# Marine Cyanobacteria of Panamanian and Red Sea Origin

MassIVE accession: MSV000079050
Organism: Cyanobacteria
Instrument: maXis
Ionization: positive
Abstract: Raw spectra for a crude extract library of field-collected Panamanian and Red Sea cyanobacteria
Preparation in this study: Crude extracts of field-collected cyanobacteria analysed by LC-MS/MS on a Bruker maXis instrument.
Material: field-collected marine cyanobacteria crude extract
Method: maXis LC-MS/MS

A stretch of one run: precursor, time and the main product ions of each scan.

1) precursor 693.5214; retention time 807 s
322.1985 / 32,
324.7238 / 27,
353.2260 / 18,
370.2267 / 21,
411.2714 / 102,
412.2776 / 17,
491.2348 / 16,
519.3599 / 19,
578.3702 / 16,
651.4792 / 20,
689.4930 / 16,
690.5109 / 19,
691.4624 / 68,
693.5275 / 1000

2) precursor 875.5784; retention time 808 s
259.0959 / 89,
277.1073 / 118,
305.1031 / 194,
323.1125 / 511,
324.1168 / 71,
362.1601 / 66,
420.2011 / 54,
533.2541 / 82,
534.2575 / 66,
592.2662 / 80,
593.2734 / 195,
594.2802 / 146,
703.4395 / 100,
704.4418 / 71,
763.4641 / 63,
812.5983 / 119,
815.5642 / 195,
816.5678 / 94,
871.5808 / 66,
872.6218 / 591,
873.6262 / 374,
875.5883 / 1000

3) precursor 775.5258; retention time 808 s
219.0618 / 33,
221.0809 / 73,
247.0562 / 43,
249.0723 / 60,
265.0675 / 66,
267.0861 / 150,
285.0957 / 74,
335.2189 / 47,
492.2680 / 30,
533.2617 / 34,
551.2841 / 45,
605.3990 / 67,
663.4092 / 150,
664.4086 / 78,
715.5159 / 35,
717.5291 / 84,
718.5318 / 40,
719.4662 / 35,
772.5696 / 35,
773.4176 / 37,
773.6328 / 64,
775.5351 / 1000

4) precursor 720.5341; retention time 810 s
234.1481 / 56,
260.1273 / 45,
278.1396 / 221,
280.1560 / 49,
324.1463 / 144,
325.1476 / 58,
372.2581 / 45,
384.1651 / 41,
390.2647 / 53,
436.2712 / 141,
437.2729 / 75,
452.2983 / 74,
454.2809 / 69,
455.2843 / 45,
496.2916 / 306,
497.2935 / 122,
548.3996 / 64,
549.3888 / 41,
608.4156 / 347,
609.4178 / 131,
610.4184 / 53,
720.5444 / 1000

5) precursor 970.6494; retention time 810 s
122.0981 / 147,
217.0995 / 151,
251.0900 / 156,
354.1721 / 249,
355.1733 / 200,
372.1796 / 312,
373.1909 / 279,
390.2026 / 198,
400.1798 / 472,
401.1717 / 288,
418.1870 / 1000,
419.1897 / 251,
591.2621 / 107,
798.5159 / 170,
858.5408 / 186,
910.6371 / 502,
911.6505 / 144,
912.6628 / 140,
913.6688 / 230,
967.6407 / 193,
967.7054 / 151,
968.7136 / 249

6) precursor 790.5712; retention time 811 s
149.0680 / 44,
259.0942 / 46,
323.1162 / 60,
330.1748 / 47,
464.2684 / 76,
465.2493 / 54,
548.3939 / 174,
549.3921 / 77,
566.3254 / 43,
567.3307 / 46,
576.4251 / 42,
577.3806 / 48,
594.4061 / 42,
617.3970 / 54,
675.4588 / 49,
677.4293 / 74,
678.4526 / 154,
679.4614 / 84,
787.0437 / 43,
787.5711 / 64,
788.6511 / 49,
790.5811 / 1000

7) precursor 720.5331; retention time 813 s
232.1313 / 59,
234.1472 / 74,
260.1296 / 78,
278.1411 / 170,
280.1526 / 58,
306.1373 / 61,
324.1448 / 231,
325.1461 / 46,
384.1668 / 70,
390.2633 / 75,
392.2769 / 65,
436.2729 / 168,
452.3049 / 60,
496.2912 / 318,
497.2982 / 103,
498.2918 / 42,
548.3934 / 56,
549.4009 / 49,
608.4164 / 298,
609.4203 / 129,
610.4260 / 59,
720.5421 / 1000

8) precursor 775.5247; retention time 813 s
219.0658 / 336,
221.0815 / 785,
237.0776 / 231,
247.0630 / 247,
249.0755 / 699,
250.0809 / 244,
265.0714 / 356,
267.0881 / 939,
268.0871 / 356,
283.0782 / 199,
352.9406 / 192,
493.2786 / 218,
551.2800 / 266,
590.3557 / 234,
606.4084 / 250,
663.4077 / 1000,
664.4107 / 215,
715.5092 / 269,
717.5345 / 289,
772.5718 / 189,
773.5803 / 404,
773.7811 / 234

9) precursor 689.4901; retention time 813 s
105.0711 / 69,
353.1284 / 47,
380.3177 / 44,
465.2468 / 189,
503.3058 / 42,
577.3716 / 231,
578.3734 / 105,
686.3513 / 40,
686.4855 / 62,
686.5714 / 83,
686.9956 / 44,
687.3745 / 63,
687.5208 / 472,
689.4981 / 1000

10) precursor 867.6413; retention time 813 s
288.1636 / 180,
305.1036 / 105,
316.1579 / 183,
323.1152 / 167,
334.1684 / 108,
360.1411 / 292,
362.1596 / 607,
509.3130 / 135,
533.2531 / 772,
534.2552 / 183,
591.2583 / 211,
592.2700 / 545,
593.2767 / 1000,
594.2787 / 303,
621.4416 / 130,
700.4756 / 191,
810.6019 / 216,
812.6040 / 453,
813.6012 / 123,
863.5900 / 143,
865.6391 / 355,
867.6457 / 365

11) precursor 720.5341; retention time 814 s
234.1478 / 141,
260.1273 / 224,
261.1287 / 84,
262.1449 / 83,
278.1369 / 155,
280.1496 / 94,
324.1431 / 252,
338.1611 / 90,
346.2718 / 64,
372.2491 / 82,
384.1622 / 87,
390.2618 / 99,
436.2671 / 131,
437.2631 / 74,
452.2991 / 130,
453.2985 / 90,
496.2896 / 388,
497.2940 / 76,
548.3928 / 61,
608.4112 / 480,
609.4139 / 75,
720.5399 / 1000

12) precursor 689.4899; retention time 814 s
189.9536 / 23,
241.0744 / 23,
306.2495 / 16,
353.1216 / 44,
360.2243 / 24,
392.1665 / 19,
403.2501 / 25,
465.2430 / 166,
466.2396 / 38,
467.2457 / 16,
523.8600 / 21,
574.3943 / 18,
577.3694 / 184,
578.3693 / 97,
579.3701 / 27,
686.3976 / 19,
686.5476 / 25,
686.8248 / 17,
687.0143 / 38,
687.5151 / 108,
689.4957 / 1000

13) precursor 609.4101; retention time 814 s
284.2573 / 62,
307.2052 / 55,
340.3138 / 56,
369.2031 / 58,
606.4204 / 52,
607.3541 / 93,
607.5796 / 79,
609.4149 / 1000

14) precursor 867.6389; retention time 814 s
288.1636 / 93,
316.1510 / 164,
323.1139 / 183,
334.1688 / 115,
362.1577 / 263,
378.1508 / 107,
380.1624 / 130,
509.3136 / 124,
519.3675 / 154,
533.2495 / 291,
534.2589 / 108,
592.2679 / 298,
593.2736 / 1000,
594.2773 / 155,
682.4510 / 106,
700.4736 / 134,
760.5028 / 195,
761.4892 / 109,
810.5858 / 168,
812.6058 / 209,
865.6356 / 173,
867.6381 / 438

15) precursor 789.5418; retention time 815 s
207.1018 / 26,
235.0972 / 75,
279.0865 / 114,
280.0896 / 28,
348.1810 / 22,
505.2704 / 56,
518.3498 / 22,
548.3885 / 28,
549.3907 / 20,
562.3320 / 29,
565.2949 / 42,
617.4015 / 29,
674.4520 / 31,
675.4668 / 21,
677.4213 / 122,
678.4288 / 87,
679.4469 / 34,
729.5237 / 33,
730.5289 / 35,
786.5809 / 142,
787.5848 / 168,
789.5460 / 1000

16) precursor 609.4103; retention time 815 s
141.0718 / 35,
311.2964 / 22,
441.2218 / 22,
601.8920 / 37,
606.4082 / 38,
607.4146 / 45,
607.5095 / 22,
609.4145 / 1000

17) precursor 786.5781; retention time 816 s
122.0955 / 70,
207.0992 / 65,
233.0740 / 60,
235.0946 / 145,
236.1008 / 54,
279.0861 / 342,
280.0876 / 52,
297.0974 / 65,
393.1463 / 51,
505.2726 / 48,
548.3841 / 63,
562.3327 / 54,
565.2964 / 169,
617.4000 / 99,
674.4599 / 229,
675.4592 / 75,
677.4200 / 482,
678.4296 / 231,
729.5164 / 130,
730.5267 / 56,
784.5654 / 188,
786.5829 / 1000

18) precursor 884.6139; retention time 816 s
515.2395 / 78,
531.2358 / 228,
532.2398 / 76,
536.2450 / 44,
548.2411 / 59,
549.2486 / 185,
550.2538 / 77,
559.2314 / 205,
560.2362 / 52,
590.2462 / 65,
591.2574 / 1000,
592.2632 / 275,
593.2635 / 87,
608.2611 / 191,
609.2686 / 511,
610.2724 / 194,
869.5484 / 68,
884.6190 / 253

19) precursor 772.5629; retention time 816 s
161.1069 / 70,
194.1292 / 77,
207.1361 / 136,
211.0954 / 93,
235.0930 / 115,
238.0733 / 68,
292.1563 / 70,
322.2069 / 91,
323.2137 / 88,
335.2323 / 108,
391.2776 / 564,
392.2795 / 219,
409.2955 / 71,
424.2773 / 111,
425.2752 / 85,
519.3663 / 284,
639.4670 / 90,
715.5136 / 113,
768.6149 / 75,
769.5717 / 61,
769.6285 / 138,
772.5714 / 1000

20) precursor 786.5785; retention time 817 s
189.0908 / 80,
207.1000 / 92,
217.0833 / 85,
235.0952 / 231,
251.0919 / 80,
279.0867 / 483,
280.0885 / 108,
297.0955 / 138,
353.1609 / 65,
505.2771 / 160,
565.2960 / 117,
595.4151 / 58,
617.4011 / 273,
618.4072 / 77,
674.4560 / 157,
675.4620 / 94,
677.4240 / 437,
678.4247 / 124,
729.5256 / 349,
730.5280 / 158,
784.5713 / 136,
786.5842 / 1000

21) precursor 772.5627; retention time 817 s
138.0725 / 48,
155.1947 / 52,
166.0928 / 55,
194.1245 / 108,
207.1367 / 54,
208.1384 / 50,
266.1396 / 60,
267.0775 / 48,
279.1606 / 65,
293.1723 / 53,
322.2097 / 59,
335.2183 / 147,
336.2140 / 72,
378.2827 / 61,
391.2802 / 585,
392.2850 / 181,
485.3105 / 48,
519.3649 / 77,
693.9506 / 51,
768.6302 / 81,
770.5853 / 59,
772.5699 / 1000

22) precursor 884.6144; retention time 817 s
328.1542 / 57,
374.1600 / 110,
448.2319 / 48,
515.2382 / 51,
531.2370 / 311,
548.2437 / 72,
549.2480 / 160,
559.2303 / 189,
560.2341 / 119,
590.2581 / 55,
591.2611 / 1000,
592.2641 / 292,
593.2670 / 85,
608.2614 / 205,
609.2692 / 323,
610.2735 / 185,
772.4938 / 53,
824.6035 / 64,
825.6053 / 53,
869.5461 / 68,
870.5591 / 61,
884.6223 / 831

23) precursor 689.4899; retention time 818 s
189.0882 / 21,
241.0759 / 25,
253.1027 / 23,
353.1110 / 49,
409.1804 / 23,
449.2505 / 26,
465.2457 / 204,
466.2454 / 40,
467.2554 / 64,
468.2630 / 33,
507.7093 / 21,
577.3706 / 354,
578.3719 / 93,
579.3849 / 227,
579.4835 / 27,
580.3909 / 59,
633.4268 / 27,
669.5198 / 23,
687.4566 / 60,
687.4871 / 50,
687.5267 / 42,
689.4927 / 1000

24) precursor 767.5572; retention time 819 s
181.0460 / 212,
207.1002 / 224,
233.0728 / 194,
235.0960 / 368,
251.0841 / 217,
278.1353 / 199,
279.0840 / 529,
280.0862 / 194,
297.0967 / 519,
335.2151 / 486,
353.1591 / 1000,
354.1557 / 242,
368.1982 / 234,
391.2766 / 400,
409.2234 / 433,
424.2625 / 232,
465.2804 / 199,
483.3052 / 242,
521.3400 / 184,
523.3557 / 204,
595.4232 / 249,
765.4917 / 189

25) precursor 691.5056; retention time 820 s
335.1136 / 15,
353.1199 / 19,
355.1359 / 29,
421.2546 / 16,
447.2428 / 11,
449.2537 / 23,
465.2464 / 34,
466.2440 / 19,
467.2601 / 68,
468.2635 / 24,
523.3247 / 12,
577.3679 / 55,
578.3702 / 41,
579.3846 / 227,
579.4636 / 17,
580.3857 / 63,
581.3826 / 23,
582.3933 / 13,
688.4244 / 11,
688.5471 / 16,
689.4944 / 241,
691.5093 / 1000

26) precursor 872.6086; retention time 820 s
209.0829 / 207,
221.0827 / 199,
259.0965 / 127,
277.1085 / 150,
287.0896 / 301,
305.1031 / 536,
323.1106 / 1000,
324.1177 / 241,
332.1419 / 103,
533.2525 / 178,
534.2535 / 154,
565.2813 / 116,
592.2647 / 188,
593.2719 / 445,
594.2728 / 306,
595.2753 / 138,
815.5564 / 131,
816.5643 / 173,
868.6459 / 114,
869.6508 / 133,
870.6010 / 301,
872.6105 / 518

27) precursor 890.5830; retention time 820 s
122.0963 / 110,
374.1583 / 122,
531.2408 / 199,
548.2367 / 104,
548.2674 / 137,
549.2615 / 239,
559.2260 / 125,
591.2557 / 1000,
592.2557 / 341,
593.2676 / 165,
608.2761 / 200,
609.2735 / 289,
610.2784 / 222,
774.5150 / 103,
775.5267 / 107,
870.5568 / 109,
886.6223 / 349,
887.5685 / 798,
887.6441 / 363,
888.5770 / 432,
888.6570 / 277,
890.5924 / 255

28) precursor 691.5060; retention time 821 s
291.1294 / 13,
353.1179 / 17,
403.2463 / 27,
449.2525 / 18,
465.2453 / 50,
466.2483 / 28,
467.2606 / 53,
468.2734 / 34,
503.2989 / 19,
577.3703 / 99,
578.3773 / 65,
579.3876 / 232,
580.3904 / 101,
635.4429 / 18,
689.4961 / 316,
691.5118 / 1000

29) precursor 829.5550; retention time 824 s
533.2524 / 517,
534.2555 / 184,
535.2570 / 56,
550.2559 / 539,
551.2641 / 1000,
552.2699 / 321,
553.2812 / 126,
603.2715 / 53,
829.5607 / 925

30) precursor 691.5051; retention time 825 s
465.2478 / 196,
467.2568 / 49,
577.3697 / 415,
578.3738 / 161,
579.3854 / 259,
580.3891 / 96,
689.4958 / 938,
691.5094 / 1000

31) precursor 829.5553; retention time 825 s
533.2545 / 295,
534.2573 / 145,
535.2582 / 45,
550.2577 / 356,
551.2637 / 854,
552.2700 / 358,
552.3421 / 45,
553.2717 / 96,
826.5194 / 42,
826.5609 / 38,
829.5626 / 1000

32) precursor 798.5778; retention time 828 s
160.0511 / 57,
166.9089 / 61,
193.0800 / 44,
221.0781 / 49,
233.0735 / 93,
295.0805 / 61,
313.0943 / 42,
315.1940 / 46,
317.2093 / 111,
365.3236 / 54,
399.2201 / 45,
417.2368 / 87,
444.2187 / 43,
449.2443 / 41,
574.3358 / 87,
575.3428 / 105,
686.4616 / 239,
687.4667 / 48,
688.4528 / 94,
795.5936 / 251,
796.6111 / 92,
798.5867 / 1000

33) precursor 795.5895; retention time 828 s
234.0871 / 96,
251.0875 / 118,
261.0738 / 124,
269.0963 / 104,
279.0835 / 140,
280.0896 / 234,
298.0992 / 132,
444.2027 / 167,
574.3293 / 129,
575.3376 / 137,
619.4130 / 123,
680.4261 / 96,
686.4575 / 372,
687.4536 / 132,
731.5281 / 124,
742.5054 / 126,
791.5531 / 1000,
792.5616 / 442,
793.4852 / 110,
793.5456 / 308,
793.6322 / 116,
795.5970 / 410

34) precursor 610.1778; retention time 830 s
147.0641 / 141,
149.0448 / 207,
221.0816 / 314,
222.0890 / 127,
239.0964 / 230,
265.0090 / 99,
267.0001 / 240,
268.9988 / 93,
281.0515 / 137,
284.2573 / 302,
285.0113 / 170,
286.0068 / 158,
287.0082 / 97,
299.0629 / 301,
300.0674 / 111,
355.0718 / 1000,
356.0737 / 290,
357.0728 / 197,
371.0987 / 108,
400.9855 / 110,
419.9922 / 106,
608.5997 / 241

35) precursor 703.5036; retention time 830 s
181.0835 / 24,
195.1347 / 33,
227.0894 / 33,
261.0745 / 29,
279.2107 / 29,
353.1568 / 29,
367.1352 / 40,
464.2699 / 45,
465.2818 / 50,
479.2589 / 78,
480.2505 / 33,
517.3051 / 22,
591.3886 / 287,
592.3912 / 57,
592.4377 / 40,
593.3893 / 34,
629.4377 / 30,
645.5058 / 56,
701.4290 / 37,
703.5120 / 1000

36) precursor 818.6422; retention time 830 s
216.1503 / 75,
306.1354 / 93,
463.3062 / 75,
517.2588 / 93,
534.2582 / 151,
535.2682 / 650,
536.2718 / 956,
536.3494 / 66,
537.2778 / 410,
538.2740 / 146,
550.4091 / 74,
705.4679 / 81,
706.5278 / 135,
805.9758 / 71,
814.5718 / 1000,
815.0781 / 180,
815.5757 / 820,
815.6694 / 113,
815.7753 / 68,
816.0701 / 112,
816.5878 / 247,
818.6534 / 458

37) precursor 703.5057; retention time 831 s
367.1369 / 23,
461.2550 / 22,
462.2547 / 18,
479.2619 / 62,
480.2658 / 24,
533.3701 / 13,
591.3882 / 259,
592.3876 / 80,
593.3918 / 20,
647.4537 / 14,
701.4966 / 18,
703.5134 / 1000

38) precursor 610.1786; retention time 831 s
149.0436 / 178,
221.0837 / 175,
222.0839 / 149,
239.0954 / 412,
240.0976 / 84,
266.9995 / 195,
281.0536 / 221,
282.0470 / 103,
285.0104 / 399,
287.0081 / 96,
299.0623 / 302,
301.0579 / 87,
326.9633 / 89,
355.0709 / 1000,
356.0719 / 522,
357.0728 / 239,
400.9830 / 132,
401.9845 / 136,
415.0362 / 109,
418.9920 / 110,
608.6049 / 174,
610.1806 / 961

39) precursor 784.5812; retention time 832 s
205.0843 / 91,
207.1014 / 83,
215.0721 / 113,
233.0824 / 295,
251.0930 / 253,
252.0900 / 80,
261.0751 / 82,
279.0867 / 1000,
283.2611 / 86,
297.0982 / 301,
353.1592 / 113,
505.2802 / 130,
548.4014 / 94,
561.3209 / 82,
595.4139 / 141,
617.4003 / 76,
618.3950 / 82,
674.4760 / 91,
677.4212 / 201,
707.5504 / 127,
708.5532 / 97,
729.5256 / 257

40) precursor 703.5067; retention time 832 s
367.1334 / 19,
461.2469 / 29,
479.2607 / 102,
480.2606 / 29,
591.3859 / 274,
592.3910 / 89,
593.3892 / 20,
703.5106 / 1000

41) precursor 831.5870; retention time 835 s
146.1161 / 201,
147.1226 / 52,
150.1302 / 40,
193.1574 / 41,
268.0949 / 44,
533.2509 / 116,
550.2517 / 99,
551.2627 / 154,
552.2677 / 233,
553.2733 / 45,
554.2739 / 47,
557.2582 / 102,
607.3403 / 39,
608.3961 / 35,
609.3440 / 39,
630.4685 / 42,
702.4514 / 42,
719.4670 / 179,
720.4695 / 38,
720.6188 / 33,
829.5598 / 272,
831.5891 / 1000

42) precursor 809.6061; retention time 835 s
534.2590 / 285,
535.2690 / 1000,
536.2706 / 173,
703.5116 / 83,
809.6040 / 183

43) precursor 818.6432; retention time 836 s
136.1128 / 76,
137.1103 / 51,
262.1538 / 48,
461.2289 / 63,
462.2399 / 51,
463.2369 / 79,
478.2524 / 48,
509.2835 / 81,
534.2668 / 103,
535.2657 / 525,
536.2704 / 723,
537.2725 / 306,
538.2634 / 96,
659.7140 / 63,
706.5258 / 76,
707.5150 / 48,
814.5658 / 1000,
814.7005 / 71,
815.0560 / 93,
815.5707 / 469,
816.5790 / 200,
818.6482 / 194

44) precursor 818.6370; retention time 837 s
136.1093 / 82,
216.1256 / 58,
347.1861 / 60,
392.2797 / 122,
431.1874 / 61,
439.2740 / 70,
461.2377 / 81,
508.2842 / 59,
534.2571 / 115,
535.2651 / 454,
536.2701 / 630,
537.2697 / 616,
538.2839 / 124,
550.4112 / 84,
706.5326 / 54,
814.5720 / 1000,
815.0720 / 66,
815.5734 / 538,
816.0585 / 76,
816.5863 / 285,
816.6581 / 52,
818.6454 / 225

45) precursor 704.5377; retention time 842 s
185.1049 / 100,
190.1233 / 287,
191.1227 / 95,
226.1240 / 172,
244.1335 / 92,
245.1152 / 238,
276.1548 / 149,
286.1440 / 567,
290.1430 / 89,
304.1544 / 297,
305.1556 / 156,
322.1635 / 571,
323.1721 / 230,
350.1584 / 285,
434.2873 / 210,
462.2832 / 312,
479.2628 / 175,
591.3923 / 147,
592.3967 / 154,
701.5305 / 274,
702.5328 / 99,
704.5426 / 1000

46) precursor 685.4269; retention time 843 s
179.0762 / 46,
683.4212 / 56,
685.4339 / 1000

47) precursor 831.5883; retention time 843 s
164.1456 / 55,
165.1525 / 58,
168.1370 / 90,
172.1074 / 67,
173.1075 / 138,
175.1211 / 114,
272.1984 / 86,
495.2279 / 93,
551.3445 / 80,
607.3477 / 67,
701.4653 / 79,
703.4689 / 56,
719.4599 / 230,
720.4790 / 135,
829.5869 / 79,
831.5938 / 1000

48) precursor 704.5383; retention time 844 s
160.0743 / 43,
190.1236 / 116,
235.1302 / 47,
245.1193 / 121,
276.1608 / 86,
286.1448 / 225,
287.1480 / 46,
304.1548 / 169,
305.1552 / 70,
322.1645 / 349,
323.1703 / 77,
350.1609 / 231,
434.2856 / 111,
462.2850 / 121,
463.2840 / 56,
479.2612 / 63,
495.2641 / 78,
574.4134 / 46,
591.3870 / 93,
701.5280 / 52,
702.5335 / 44,
704.5453 / 1000

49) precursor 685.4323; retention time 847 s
685.4380 / 1000

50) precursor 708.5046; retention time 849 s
225.0730 / 72,
322.1732 / 78,
439.2036 / 196,
440.2151 / 93,
463.2914 / 90,
495.2670 / 1000,
495.3337 / 146,
496.2694 / 312,
497.2678 / 94,
551.3278 / 716,
552.3290 / 103,
567.2698 / 77,
607.3904 / 155,
608.4001 / 157,
663.4534 / 432,
664.4567 / 261,
669.4578 / 74,
687.4764 / 118,
705.5133 / 185,
706.4863 / 112,
706.5367 / 99,
708.5115 / 599

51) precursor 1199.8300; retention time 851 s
226.9520 / 56,
537.3945 / 1000,
538.3985 / 458,
539.3934 / 107,
685.4349 / 299,
686.4422 / 127,
687.4357 / 46,
1166.1923 / 48,
1199.8359 / 82

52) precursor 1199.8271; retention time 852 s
537.3941 / 1000,
538.4002 / 368,
539.4047 / 148,
685.4343 / 312,
686.4498 / 106,
1199.8429 / 76
